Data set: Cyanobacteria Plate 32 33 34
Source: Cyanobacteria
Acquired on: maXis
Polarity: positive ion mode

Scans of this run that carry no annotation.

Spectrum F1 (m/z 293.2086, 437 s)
LARGE (>50%): 293.2082. MEDIUM (10-50%): 189.0651	161.1314. SMALL (<10%): 173.1315	131.0875	277.1604	145.1009.

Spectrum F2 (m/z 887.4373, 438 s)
LARGE (>50%): 887.4367. MEDIUM (10-50%): 455.2152	423.2416	145.1010. SMALL (<10%): 289.1795	456.2184	299.1623	390.2094	391.2180	390.2624	424.2474	155.0687	422.2337	352.1941.

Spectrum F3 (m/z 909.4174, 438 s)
LARGE (>50%): 909.4153. MEDIUM (10-50%): 478.2043	488.1898	454.1996	409.2200	244.1053. SMALL (<10%): 444.2157	412.2442	422.2277	906.3739	477.1975	489.1913	243.0975	426.2049.

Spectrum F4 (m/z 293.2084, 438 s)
LARGE (>50%): 293.2071. MEDIUM (10-50%): 189.0606. SMALL (<10%): 153.0547	159.1203.

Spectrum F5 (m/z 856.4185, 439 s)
LARGE (>50%): 856.4166. MEDIUM (10-50%): 292.1908	289.1791	155.0699	376.2473	369.2306	370.1480	271.1552	300.1152. SMALL (<10%): 408.2241	377.2531	307.1909	338.1747	441.1960.

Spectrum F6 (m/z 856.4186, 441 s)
LARGE (>50%): 856.4174. MEDIUM (10-50%): 292.1891	376.2479	289.1786	353.1223	336.1608	198.0927	271.1586	408.2191	440.1892	390.2078	352.1989	369.2333	455.2175.

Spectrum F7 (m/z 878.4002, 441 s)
LARGE (>50%): 878.3949	874.4092	875.4119. MEDIUM (10-50%): 478.2042	876.4176	423.1797	457.1694	459.1651	376.2481	479.2106	299.1594	426.2037	795.3307	293.1923.

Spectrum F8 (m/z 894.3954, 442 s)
LARGE (>50%): 894.3958. MEDIUM (10-50%): 478.2053	473.1655	444.2172	439.1786. SMALL (<10%): 426.2044	294.1481	474.1654	479.2072	412.2442	477.1965	475.1623	244.1073	472.1588.

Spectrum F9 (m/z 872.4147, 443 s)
LARGE (>50%): 872.4139. MEDIUM (10-50%): 376.2486	292.1902	289.1793	385.2249. SMALL (<10%): 440.1924	287.1571	338.1785	307.1922	377.2519	155.0693	408.2207	370.1499	323.1666.

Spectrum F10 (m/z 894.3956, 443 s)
LARGE (>50%): 894.3957. MEDIUM (10-50%): 478.2054	473.1653	444.2172	439.1768. SMALL (<10%): 479.2043	294.1497	477.1974	412.2446	426.2066	472.1602	475.1640	244.1070	474.1611.

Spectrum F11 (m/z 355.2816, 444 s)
LARGE (>50%): 355.2814. SMALL (<10%): 336.2940	210.1862	135.1163	107.0828	317.2474	119.0868	249.1324	123.1177	169.0960	133.1060	225.1972.

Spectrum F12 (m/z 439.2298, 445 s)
LARGE (>50%): 439.2298. MEDIUM (10-50%): 320.2211	221.1168	436.7105	388.6855	389.1891	437.7090	437.2114. SMALL (<10%): 428.2053	154.0617	427.7065	155.0704	277.1792	306.2070.

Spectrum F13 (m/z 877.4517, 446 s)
LARGE (>50%): 877.4529. MEDIUM (10-50%): 376.2476	874.4094	289.1794	292.1910	390.2615	422.2357	306.2076	408.2175	454.2099	370.1513	338.1776	391.2688	875.4144.

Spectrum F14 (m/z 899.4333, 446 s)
LARGE (>50%): 899.4341. MEDIUM (10-50%): 478.2053	444.2189	479.2068	896.3939	897.3965	477.1974	244.1059	426.2070	446.2274. SMALL (<10%): 480.2018	413.2510	445.2186	895.3955.

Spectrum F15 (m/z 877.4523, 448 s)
LARGE (>50%): 877.4507	376.2488	874.4117. MEDIUM (10-50%): 292.1909	390.2625	289.1784	875.4104	306.2081	408.2191	454.2047	353.1237	377.2510	391.2148	440.1908.

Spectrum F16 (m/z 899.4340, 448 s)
LARGE (>50%): 899.4321. MEDIUM (10-50%): 478.2043	444.2165	412.2448	896.3990	897.3968	426.2080	331.2245	477.1983	479.2080. SMALL (<10%): 465.2868	299.1610	895.4002	244.1086.

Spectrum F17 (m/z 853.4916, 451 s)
LARGE (>50%): 853.4915. SMALL (<10%): 251.1612	470.3264	159.1142	497.2701	498.2697	851.4183	262.1744	418.2970	145.0985	435.2731	320.2350	473.1683	849.5613.

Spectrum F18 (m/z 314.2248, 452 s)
LARGE (>50%): 314.2250. SMALL (<10%): 263.2359	95.0854	105.0357	246.2287	100.0760	312.2540	149.0599.

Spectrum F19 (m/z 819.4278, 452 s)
LARGE (>50%): 819.4276. MEDIUM (10-50%): 470.3254	369.2505	435.2086	262.1762. SMALL (<10%): 473.1640	374.3011	488.3239	335.1877	489.3233	471.3209	147.0797	488.1848	815.3449.

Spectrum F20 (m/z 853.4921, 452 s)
LARGE (>50%): 853.4920. MEDIUM (10-50%): 851.4701	157.1674. SMALL (<10%): 429.2324	851.3826	851.4294	321.1452	850.3890	204.1232	251.1676	422.2253	441.1852	850.2057.

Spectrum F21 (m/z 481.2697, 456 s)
LARGE (>50%): 481.2703. MEDIUM (10-50%): 147.1164. SMALL (<10%): 161.0939	314.1823	429.6875	303.1730	159.1154	443.2879.

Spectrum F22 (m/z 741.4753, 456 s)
LARGE (>50%): 741.4744. MEDIUM (10-50%): 628.3925	374.2996	629.3938	234.1070. SMALL (<10%): 614.3675	235.1067	630.3947	376.2503	290.1777	739.3928	241.1277	531.3401.

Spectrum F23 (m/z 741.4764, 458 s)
LARGE (>50%): 741.4772. MEDIUM (10-50%): 628.3925	629.3905	630.3942. SMALL (<10%): 234.1096	290.1701	374.3013	739.4539	141.0737	614.3762	531.3358	720.4886	738.4348	376.2332.

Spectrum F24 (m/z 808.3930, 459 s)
LARGE (>50%): 498.1806. MEDIUM (10-50%): 499.1807	211.1312	500.1775	315.1932	145.1001	253.1568	299.1667	808.3876	155.0732. SMALL (<10%): 293.2144	173.1135	333.1450	275.2029.

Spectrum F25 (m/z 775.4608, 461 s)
LARGE (>50%): 775.4607	648.3599. MEDIUM (10-50%): 649.3622	551.3127	276.1544. SMALL (<10%): 155.0693	773.4554	385.2482	147.0793	661.4002	649.4468	773.3539	254.1223	268.0891.

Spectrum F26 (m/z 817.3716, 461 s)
LARGE (>50%): 817.3690. MEDIUM (10-50%): 690.2684	692.2711	691.2719	815.3433	693.2728	220.0946	798.3897	505.1515. SMALL (<10%): 408.2218	434.2383	260.1948	262.1735	371.2304.

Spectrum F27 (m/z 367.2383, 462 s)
LARGE (>50%): 367.2374. SMALL (<10%): 301.1468	365.2710	174.0961	325.2145	327.2361	109.1011	173.1123.

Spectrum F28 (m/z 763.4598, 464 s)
LARGE (>50%): 763.4593. MEDIUM (10-50%): 650.3776	651.3755. SMALL (<10%): 268.0971	251.1743	278.1811	507.2655	553.3167	761.4502	195.1163	742.4792.

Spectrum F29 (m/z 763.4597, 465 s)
LARGE (>50%): 763.4615. MEDIUM (10-50%): 650.3739	651.3771	761.4528	184.0739. SMALL (<10%): 707.4885	407.2054	286.1025	760.5944	149.0965	340.1708	665.4211	761.5567	761.4004.

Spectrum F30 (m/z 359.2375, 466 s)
LARGE (>50%): 359.2378. MEDIUM (10-50%): 233.1532	177.0914	228.1850. SMALL (<10%): 296.2421	154.9962	295.2414	160.1223	229.1883	195.7823	326.1899	149.1309	144.0970	166.0727.

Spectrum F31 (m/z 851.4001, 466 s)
LARGE (>50%): 851.3975	435.2096. MEDIUM (10-50%): 401.2231	473.1664	369.2523	383.2128	436.2091	262.1734	434.1966	439.1767	135.0810	472.1573	402.2268	467.1782.

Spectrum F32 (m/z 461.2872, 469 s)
LARGE (>50%): 461.2879. MEDIUM (10-50%): 455.2141	458.3565. SMALL (<10%): 320.2175	175.0757	456.2211	189.0920	221.1218	145.1022	178.0505	390.2175	133.1003	287.2377	155.0690.

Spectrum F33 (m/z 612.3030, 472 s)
LARGE (>50%): 612.3001. MEDIUM (10-50%): 407.2043	262.1789	439.1764. SMALL (<10%): 409.2057	408.2108	173.0970	385.2345	164.1050	224.1087	379.1764	321.2355	149.0966	354.2702.

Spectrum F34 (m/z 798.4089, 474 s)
LARGE (>50%): 488.1956. MEDIUM (10-50%): 489.1988	211.1326	212.1345	193.1227	323.1680	798.4176	291.1938	289.1794. SMALL (<10%): 353.2630	424.2483	490.1927	194.9990	293.2080.

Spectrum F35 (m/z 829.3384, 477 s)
LARGE (>50%): 829.3363. MEDIUM (10-50%): 369.2964. SMALL (<10%): 827.5524	393.2160	376.2288	291.1732	826.4987	223.0661	827.4603	305.2156	322.1753	135.0790.

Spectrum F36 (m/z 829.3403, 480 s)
LARGE (>50%): 829.3403. SMALL (<10%): 321.1674	704.2787	149.0233	233.1217	235.0981	419.1932	557.2640	827.5051	401.1184	827.3914	221.1908	743.2659	556.2626.

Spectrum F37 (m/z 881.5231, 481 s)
LARGE (>50%): 881.5230. SMALL (<10%): 879.4333	231.1621	133.1051	145.0992	538.2994	349.2125	696.4249	469.2621	553.3290	877.6610	697.4297	811.5106	299.1676.

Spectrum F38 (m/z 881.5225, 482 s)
LARGE (>50%): 881.5253. SMALL (<10%): 682.3998	696.4146	469.2682	455.2496	473.1476	426.2619	446.4073	861.5523	697.4251	879.5008	353.2645	213.1390	809.5001.

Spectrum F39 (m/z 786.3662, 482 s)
LARGE (>50%): 786.3641. MEDIUM (10-50%): 555.2382. SMALL (<10%): 784.4354	149.0229	554.3085	506.3040	376.2441	401.1240	557.2430	157.1125	556.2393	443.1710	159.1180	375.2051.

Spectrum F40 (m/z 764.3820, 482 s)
LARGE (>50%): 186.1275. MEDIUM (10-50%): 399.2283	560.3099	561.3133	400.2312	187.1305	286.1815. SMALL (<10%): 764.3817	401.2303	562.3088	132.0812	314.1777	145.1003	761.4245.

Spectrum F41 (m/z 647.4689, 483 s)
LARGE (>50%): 647.4673. MEDIUM (10-50%): 644.3857. SMALL (<10%): 299.1596	345.2315	121.1002	413.3063	146.1070	422.2410	234.1276	173.1356	145.1087	229.1230.

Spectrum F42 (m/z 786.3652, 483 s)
LARGE (>50%): 786.3683. MEDIUM (10-50%): 556.2458	555.2406	480.3512. SMALL (<10%): 149.0247	137.0604	386.1321	557.2341	282.0800	472.1744	782.5068	506.3124	555.2991.

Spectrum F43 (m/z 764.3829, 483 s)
LARGE (>50%): 186.1278	399.2277. MEDIUM (10-50%): 560.3101	400.2322	461.3228	314.1731	764.3829	561.3182	187.1298. SMALL (<10%): 679.3094	253.1914	168.1012	187.0553	289.1792.

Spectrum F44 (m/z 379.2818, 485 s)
LARGE (>50%): 379.2814. MEDIUM (10-50%): 304.2635	377.3220. SMALL (<10%): 347.1525	299.1672	159.1178.

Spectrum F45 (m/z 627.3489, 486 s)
LARGE (>50%): 627.3497. MEDIUM (10-50%): 625.2653	625.4073	327.2314	624.3911	141.0683	333.2021. SMALL (<10%): 624.2469	345.2370	434.2426	240.1579	334.2028	624.4360	476.3093.

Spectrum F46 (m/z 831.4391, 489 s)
LARGE (>50%): 831.4391. MEDIUM (10-50%): 422.2279	409.2187. SMALL (<10%): 488.1870	423.2346	244.1049	829.3408	190.0583	408.2103	641.3391	534.2837	137.1326	189.1145	207.1406.

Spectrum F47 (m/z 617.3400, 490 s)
LARGE (>50%): 617.3430. MEDIUM (10-50%): 412.2420	413.2474. SMALL (<10%): 426.2072	207.1120	337.2271	615.3708	446.2331	390.2592	398.2300	357.1562	401.1314	282.2835	175.1362.

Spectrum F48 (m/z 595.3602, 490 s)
LARGE (>50%): 376.2479	149.0596. MEDIUM (10-50%): 595.3587	377.2513	307.1919	592.3853	593.3840	155.0695	116.0528	494.2755. SMALL (<10%): 150.0617	172.1137	153.0547	289.1809.

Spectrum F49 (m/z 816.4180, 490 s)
LARGE (>50%): 816.4173. SMALL (<10%): 262.1777	407.2056	473.1711	294.1494	409.2040	474.1722	408.2087	441.1888	340.1086	813.4583	475.1587	472.1648	248.1633.

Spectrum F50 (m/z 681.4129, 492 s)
LARGE (>50%): 681.4139. MEDIUM (10-50%): 603.3827. SMALL (<10%): 467.2988	527.3137	679.4338	235.1538	169.1058	109.1034	221.1205	621.3931	326.1842	103.0740	510.2988	247.1445.

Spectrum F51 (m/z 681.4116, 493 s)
LARGE (>50%): 681.4109. MEDIUM (10-50%): 679.4149. SMALL (<10%): 603.3757	621.3947	449.2778	149.0571	401.1195	527.3110	467.2890	111.0469	197.1284	147.0792	217.0866	468.2951.

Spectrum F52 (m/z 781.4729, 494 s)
LARGE (>50%): 781.4738. MEDIUM (10-50%): 435.2110	778.4777	650.3793	777.4830	651.3880	369.2536	242.1519	779.4861. SMALL (<10%): 168.0726	779.5485	369.2932	329.2299	437.2165.

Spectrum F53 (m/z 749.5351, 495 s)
LARGE (>50%): 749.5372. MEDIUM (10-50%): 173.1294. SMALL (<10%): 154.0721	747.5277	745.7281	745.5901	145.1027	593.4052	747.3293	205.1013	681.4175	197.1420.

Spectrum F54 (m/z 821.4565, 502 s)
LARGE (>50%): 821.4570. MEDIUM (10-50%): 478.2013	244.1080. SMALL (<10%): 819.3915	243.0978	175.1331	437.2850	413.2498	412.2418	117.0885	307.2254	233.1754	399.2455	212.8616.

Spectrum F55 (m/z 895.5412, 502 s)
LARGE (>50%): 895.5400. MEDIUM (10-50%): 449.2630	696.4223. SMALL (<10%): 255.1679	321.1805	450.2705	824.5222	221.1933	874.5133	109.1000	492.2939	384.2130	597.3743	823.5184.

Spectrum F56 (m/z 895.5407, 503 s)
LARGE (>50%): 895.5411. SMALL (<10%): 449.2675	696.4155	823.5197	321.1794	596.3635	824.5197	697.4218	552.3281	874.5472	145.1054	451.2618	277.1976	255.1639.

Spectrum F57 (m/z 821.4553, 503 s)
LARGE (>50%): 821.4564. MEDIUM (10-50%): 412.2450	478.2039	413.2485	819.4163	818.4063. SMALL (<10%): 244.1067	246.1404	488.1906	599.3942	147.0786	115.0752	432.1984	437.2817.

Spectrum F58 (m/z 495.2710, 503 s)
LARGE (>50%): 495.2708. SMALL (<10%): 172.0958	121.1017	135.0808.

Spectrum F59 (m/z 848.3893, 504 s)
LARGE (>50%): 848.3896. MEDIUM (10-50%): 472.1604	407.2060	473.1630	262.1777	439.1780	294.1507	248.1627	371.2284	409.2065	408.2119. SMALL (<10%): 474.1627	280.1048	827.4191.

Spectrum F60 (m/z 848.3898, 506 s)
LARGE (>50%): 848.3887. MEDIUM (10-50%): 472.1542	439.1761	262.1763	473.1642	294.1497	475.1624	407.2054	441.1811	421.1673	474.1606	266.0878	224.1064	393.1928.
